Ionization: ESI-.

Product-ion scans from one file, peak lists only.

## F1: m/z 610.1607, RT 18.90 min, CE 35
BIG PEAKS (>30%): 212.0016
SMALL PEAKS (<10%): 213.0052,313.9488,365.9674,387.9524,387.9818,397.1505,433.0748,551.0614

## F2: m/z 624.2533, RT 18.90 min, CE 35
BIG PEAKS (>30%): 448.0993
MID-SIZE PEAKS (10-30%): 449.1318

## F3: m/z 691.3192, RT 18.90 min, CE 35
BIG PEAKS (>30%): 345.1162
SMALL PEAKS (<10%): 346.0689,346.1009

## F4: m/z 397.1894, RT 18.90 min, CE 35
BIG PEAKS (>30%): 175.0431,176.0466,193.0554,194.0589
MID-SIZE PEAKS (10-30%): 113.0369,177.0477,177.1470,178.1504,195.0600,222.1445
SMALL PEAKS (<10%): 114.0403,131.0491,221.1409,223.1193

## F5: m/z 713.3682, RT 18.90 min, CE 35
BIG PEAKS (>30%): 345.1387
SMALL PEAKS (<10%): 346.0620,346.1155

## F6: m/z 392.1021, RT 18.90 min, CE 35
BIG PEAKS (>30%): 238.0183
SMALL PEAKS (<10%): 158.0543,239.0219,312.1375

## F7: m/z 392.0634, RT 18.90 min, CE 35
BIG PEAKS (>30%): 237.9939
MID-SIZE PEAKS (10-30%): 367.0142
SMALL PEAKS (<10%): 215.0016,217.0173,238.9973,311.0711,313.1086,324.8406,346.8406

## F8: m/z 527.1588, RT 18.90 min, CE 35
BIG PEAKS (>30%): 421.1225,481.1488
MID-SIZE PEAKS (10-30%): 351.1105,365.1277,377.1288,482.1524
SMALL PEAKS (<10%): 216.9889,305.1012,347.1155,366.1311,419.1431,422.1261,435.1389,489.0884

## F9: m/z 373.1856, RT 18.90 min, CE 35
BIG PEAKS (>30%): 113.0349,175.0412,193.0534,197.1368
MID-SIZE PEAKS (10-30%): 260.1206,315.0844
SMALL PEAKS (<10%): 124.0186,131.0474,194.0569,198.1398,293.0941,316.0882,333.0596,355.2095

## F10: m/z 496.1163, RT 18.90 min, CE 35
BIG PEAKS (>30%): 450.1055,452.1214
MID-SIZE PEAKS (10-30%): 227.9601,274.9783,321.0759,451.1100,453.1248
SMALL PEAKS (<10%): 256.9660,264.9926,397.1894,406.1120,417.1056,424.1242,461.0993

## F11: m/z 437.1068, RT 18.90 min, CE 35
BIG PEAKS (>30%): 369.1184
MID-SIZE PEAKS (10-30%): 370.1219
SMALL PEAKS (<10%): 175.0242,193.0346,261.0413,261.0758,261.1121,294.9736,317.1238,368.8290,390.7698,393.8234,401.9948,409.8533

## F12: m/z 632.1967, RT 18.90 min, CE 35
BIG PEAKS (>30%): 212.0174,456.1479
MID-SIZE PEAKS (10-30%): 410.0497,457.1512
SMALL PEAKS (<10%): 213.0213,234.0023,348.0447,368.0361,397.1828,411.0528

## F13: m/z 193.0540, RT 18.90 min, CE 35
BIG PEAKS (>30%): 59.0196,71.0207,113.0353,131.0476,150.0705,175.0416,178.0442
MID-SIZE PEAKS (10-30%): 73.0002,73.0366,85.0377,89.0330,101.0341,148.9838,163.0405

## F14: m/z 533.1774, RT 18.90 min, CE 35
BIG PEAKS (>30%): 465.1833
MID-SIZE PEAKS (10-30%): 357.1291,397.1897,466.1868,487.1659
SMALL PEAKS (<10%): 179.0125,192.9934,289.1354,311.1189,398.1935,427.1403,459.1231,487.1177,487.2002

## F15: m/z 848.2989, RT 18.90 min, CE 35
BIG PEAKS (>30%): 404.0070,626.1518
MID-SIZE PEAKS (10-30%): 450.1045,451.1121,627.1554,655.2451
SMALL PEAKS (<10%): 389.1065,405.0101,450.1075,492.1195,566.1258,645.1713,654.2388,729.2527

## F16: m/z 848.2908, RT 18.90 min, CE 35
BIG PEAKS (>30%): 403.9995,450.0969,626.1442
MID-SIZE PEAKS (10-30%): 451.1036,627.1480,655.2376
SMALL PEAKS (<10%): 376.0903,389.0993,391.0785,405.0028,492.1118,645.1641,654.2303,788.2633

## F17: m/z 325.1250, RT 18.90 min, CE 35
BIG PEAKS (>30%): 178.9798
SMALL PEAKS (<10%): 90.9918,113.0324,126.9141,134.9858,149.0724,175.0387,179.9836,243.1443

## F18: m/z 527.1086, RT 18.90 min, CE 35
BIG PEAKS (>30%): 421.0811,481.1019
MID-SIZE PEAKS (10-30%): 351.0748,365.0911,377.0913,482.1053
SMALL PEAKS (<10%): 216.9660,276.9876,305.0701,347.0806,366.0944,419.1020,422.0848,435.0965

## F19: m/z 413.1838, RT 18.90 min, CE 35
BIG PEAKS (>30%): 193.1409
MID-SIZE PEAKS (10-30%): 175.0405,193.0528,194.1443,237.1349,345.1870
SMALL PEAKS (<10%): 113.0341,135.0933,194.0572,238.1386,334.1961,367.1724,385.1257,395.1717

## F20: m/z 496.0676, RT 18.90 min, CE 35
BIG PEAKS (>30%): 450.0612,452.0768
MID-SIZE PEAKS (10-30%): 274.9496,451.0660,453.0801
SMALL PEAKS (<10%): 227.9357,256.9392,264.9646,319.1155,321.0430,397.1497,406.0711,417.0636,424.0821

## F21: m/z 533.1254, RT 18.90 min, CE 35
BIG PEAKS (>30%): 465.1371
MID-SIZE PEAKS (10-30%): 397.1497,466.1406,487.1181
SMALL PEAKS (<10%): 192.9720,289.1053,357.0925,398.1538,427.0983,441.1136,459.0767,488.1229

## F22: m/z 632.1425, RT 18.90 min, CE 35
BIG PEAKS (>30%): 212.0015,456.1091
MID-SIZE PEAKS (10-30%): 410.0157,457.1123
SMALL PEAKS (<10%): 213.0050,233.9835,307.9840,348.0155,368.0051,397.1495,411.0187

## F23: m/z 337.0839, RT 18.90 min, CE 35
BIG PEAKS (>30%): 113.0324,175.0388
MID-SIZE PEAKS (10-30%): 161.0346
SMALL PEAKS (<10%): 95.0200,103.0106,114.0358,176.0422,211.0119,257.9646,269.1616,278.0438,292.0977,307.0753,319.1958

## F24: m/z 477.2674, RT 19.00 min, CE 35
BIG PEAKS (>30%): 321.1879
MID-SIZE PEAKS (10-30%): 225.1426,303.1756,322.1915
SMALL PEAKS (<10%): 143.0928,301.1702,304.1596,304.1794,377.2051,397.0451,413.2172,431.1603,434.2463,449.2582

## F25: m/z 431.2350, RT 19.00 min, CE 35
BIG PEAKS (>30%): 255.1863
MID-SIZE PEAKS (10-30%): 175.0435,193.0557,256.1900,387.2401
SMALL PEAKS (<10%): 113.0370,155.0127,215.0394,294.9155,345.1596,363.2002,363.9783,385.1573,413.2226

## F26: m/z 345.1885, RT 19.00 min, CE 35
BIG PEAKS (>30%): 113.0355,157.0296,169.1035,175.0411,175.1299,193.0536,269.1648,285.1613,327.1754
MID-SIZE PEAKS (10-30%): 125.0029,129.0311,265.0973
SMALL PEAKS (<10%): 131.0475,309.1640

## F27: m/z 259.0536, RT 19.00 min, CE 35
BIG PEAKS (>30%): 179.0888
MID-SIZE PEAKS (10-30%): 180.0923
SMALL PEAKS (<10%): 79.9654,80.9734,179.0530,190.9470,198.1330,221.8641

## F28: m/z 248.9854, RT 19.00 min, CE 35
BIG PEAKS (>30%): 152.9937,154.9895
MID-SIZE PEAKS (10-30%): 112.9973,180.9305,204.0716,219.9682
SMALL PEAKS (<10%): 137.0382,191.9706,193.0012,203.0075,205.1071,205.1439,220.0187,231.0891

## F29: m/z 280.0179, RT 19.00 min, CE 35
BIG PEAKS (>30%): 212.0235
SMALL PEAKS (<10%): 127.0645,145.0767,213.0273,221.1017,234.9563,235.1070,235.1565,235.9852,237.1367,256.1474,261.1377,261.8720,264.0213

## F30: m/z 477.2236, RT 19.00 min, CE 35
BIG PEAKS (>30%): 301.1752
MID-SIZE PEAKS (10-30%): 175.0436,212.0246,302.1787,397.0504,409.9858,413.2219,431.9720,459.2104
SMALL PEAKS (<10%): 301.2323,379.0384,410.0684,431.1669,432.1706

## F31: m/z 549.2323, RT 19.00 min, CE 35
BIG PEAKS (>30%): 481.2434
MID-SIZE PEAKS (10-30%): 482.2467,514.0691
SMALL PEAKS (<10%): 187.0067,373.0938,373.1285,374.1319,413.1423,429.2118,481.1325,481.8137,503.0517,505.1017,531.2791

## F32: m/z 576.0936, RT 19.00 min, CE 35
BIG PEAKS (>30%): 530.0872,531.0931,532.1026
MID-SIZE PEAKS (10-30%): 245.9459,401.0688,414.0764,533.1059,541.0796
SMALL PEAKS (<10%): 171.9454,373.0734,398.0813,411.0891,477.1752,497.0899

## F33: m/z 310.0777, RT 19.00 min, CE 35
BIG PEAKS (>30%): 214.0358
MID-SIZE PEAKS (10-30%): 293.0730
SMALL PEAKS (<10%): 124.0164,149.0598,150.0676,166.0641,197.0314,212.0197,215.0397,242.9643,249.1706,267.1828,293.1646,294.0759

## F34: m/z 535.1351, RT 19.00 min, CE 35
BIG PEAKS (>30%): 499.1575
MID-SIZE PEAKS (10-30%): 500.1609
SMALL PEAKS (<10%): 389.0694,477.1756

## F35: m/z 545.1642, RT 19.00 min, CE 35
BIG PEAKS (>30%): 499.1575
MID-SIZE PEAKS (10-30%): 500.1608

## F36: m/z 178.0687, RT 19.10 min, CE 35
BIG PEAKS (>30%): 133.9175
SMALL PEAKS (<10%): 134.9550,134.9973

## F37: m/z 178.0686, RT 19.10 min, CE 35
BIG PEAKS (>30%): 133.9432
SMALL PEAKS (<10%): 134.9678,135.0600

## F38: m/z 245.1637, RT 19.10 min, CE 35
BIG PEAKS (>30%): 227.0670
MID-SIZE PEAKS (10-30%): 228.0603
SMALL PEAKS (<10%): 165.1270,209.0549,209.1185,210.0946

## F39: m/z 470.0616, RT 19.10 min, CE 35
BIG PEAKS (>30%): 249.0820,267.0942,403.1489,434.0806,435.0870
MID-SIZE PEAKS (10-30%): 177.1420,196.9019,198.8815,293.1616,345.1849,399.1087
SMALL PEAKS (<10%): 176.9182,259.0412,453.2162

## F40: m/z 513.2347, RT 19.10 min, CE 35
BIG PEAKS (>30%): 337.2018,445.7846
MID-SIZE PEAKS (10-30%): 338.2050,377.8566,424.0462,445.2077,445.8442,467.0501,467.1234
SMALL PEAKS (<10%): 175.0240,337.0374,433.8922,446.1819,495.2242

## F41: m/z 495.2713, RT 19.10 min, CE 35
BIG PEAKS (>30%): 319.2231
MID-SIZE PEAKS (10-30%): 320.2267
SMALL PEAKS (<10%): 175.0431,193.0554

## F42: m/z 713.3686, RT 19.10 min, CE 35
BIG PEAKS (>30%): 345.1902
MID-SIZE PEAKS (10-30%): 346.1938
SMALL PEAKS (<10%): 367.1754

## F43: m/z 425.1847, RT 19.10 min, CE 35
BIG PEAKS (>30%): 205.1420,249.1360,407.1723
MID-SIZE PEAKS (10-30%): 175.0410,250.1400
SMALL PEAKS (<10%): 113.0343,157.0287,176.0441,204.1346,206.1459,319.1844,363.1786,364.1813,408.1759

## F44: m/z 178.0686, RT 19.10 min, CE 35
BIG PEAKS (>30%): 133.9985
MID-SIZE PEAKS (10-30%): 134.0035
SMALL PEAKS (<10%): 134.9722,134.9976

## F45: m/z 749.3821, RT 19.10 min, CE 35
BIG PEAKS (>30%): 691.3749
MID-SIZE PEAKS (10-30%): 647.3489,692.3785
SMALL PEAKS (<10%): 539.2489,648.3524,705.3914

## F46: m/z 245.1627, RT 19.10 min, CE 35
BIG PEAKS (>30%): 227.1499
MID-SIZE PEAKS (10-30%): 228.1538
SMALL PEAKS (<10%): 165.1439,166.1474,183.1562,209.1380

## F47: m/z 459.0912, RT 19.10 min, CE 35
BIG PEAKS (>30%): 413.0847
MID-SIZE PEAKS (10-30%): 414.0880
SMALL PEAKS (<10%): 283.1178

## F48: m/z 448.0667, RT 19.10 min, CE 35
BIG PEAKS (>30%): 164.0195,243.9839,368.1020
SMALL PEAKS (<10%): 165.0238,165.0286,213.0168,244.9876,271.1800,271.2168,366.0864,369.1047,415.0834

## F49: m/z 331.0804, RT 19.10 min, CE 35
BIG PEAKS (>30%): 251.1156
MID-SIZE PEAKS (10-30%): 135.0572,216.0295,252.1191
SMALL PEAKS (<10%): 212.0216,263.1279,313.1946

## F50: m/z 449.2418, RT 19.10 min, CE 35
BIG PEAKS (>30%): 193.0502,273.1931,376.0931,431.2289
MID-SIZE PEAKS (10-30%): 175.0379,255.1809,274.1967,334.0778,391.0816
SMALL PEAKS (<10%): 177.1417,333.0918,387.2354,406.1064,432.2324

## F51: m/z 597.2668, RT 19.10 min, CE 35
BIG PEAKS (>30%): 537.2330
MID-SIZE PEAKS (10-30%): 538.2363,551.1800
SMALL PEAKS (<10%): 187.0066,212.0014,477.1021,529.1560,539.2481,540.2523,552.1833,552.3166,554.2621,559.2147,579.2547

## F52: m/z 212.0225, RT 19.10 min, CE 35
BIG PEAKS (>30%): 79.9647,80.9727,132.0578
SMALL PEAKS (<10%): 118.9352,133.0613,148.0543,151.0541,151.1268,167.1597,169.1391,183.1059,197.0335

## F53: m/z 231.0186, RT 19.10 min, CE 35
BIG PEAKS (>30%): 80.9723,151.0539
SMALL PEAKS (<10%): 79.9644,96.9684,149.0381,149.0740,150.0695,151.1011,152.0574,167.0499,184.9675,187.8986,187.9592,200.0774

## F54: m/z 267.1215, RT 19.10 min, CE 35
BIG PEAKS (>30%): 249.0697
SMALL PEAKS (<10%): 250.0217,250.0827,250.1403

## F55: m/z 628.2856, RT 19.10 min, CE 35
BIG PEAKS (>30%): 452.2369
MID-SIZE PEAKS (10-30%): 453.2406,611.2969
SMALL PEAKS (<10%): 453.1266

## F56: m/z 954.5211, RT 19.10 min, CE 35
BIG PEAKS (>30%): 399.2358,429.2464,917.5005,918.0018,932.5059,933.0071,933.5080,939.5135,940.0145
MID-SIZE PEAKS (10-30%): 459.2569,864.9737,918.5031,923.9997,940.5154

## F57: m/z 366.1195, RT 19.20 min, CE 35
BIG PEAKS (>30%): 113.0369,116.0632,174.9744,175.0432,190.0706
MID-SIZE PEAKS (10-30%): 159.0492,297.9303,321.0974
SMALL PEAKS (<10%): 95.0242,287.1213,294.9059,321.2389,335.0978,349.2364

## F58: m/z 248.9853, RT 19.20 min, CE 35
BIG PEAKS (>30%): 152.9937,154.9896,205.1440,231.1234
MID-SIZE PEAKS (10-30%): 112.9975,180.9305,204.0716,204.1358
SMALL PEAKS (<10%): 181.1048,189.0741,203.0073,205.1069,206.1474,221.1381

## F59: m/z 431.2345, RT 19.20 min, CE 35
BIG PEAKS (>30%): 255.1859,413.2214
MID-SIZE PEAKS (10-30%): 175.0428,193.0551,256.1894,363.2017,369.2278
SMALL PEAKS (<10%): 113.0362,255.0911,371.2077,385.1550,385.1925,401.2112,414.2256

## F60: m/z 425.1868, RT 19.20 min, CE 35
BIG PEAKS (>30%): 175.0431,205.1445,206.1481,249.1385,250.1420,251.1436,409.2262
MID-SIZE PEAKS (10-30%): 113.0369,176.0466,193.0554,359.9062,367.2124,408.1774,409.1807
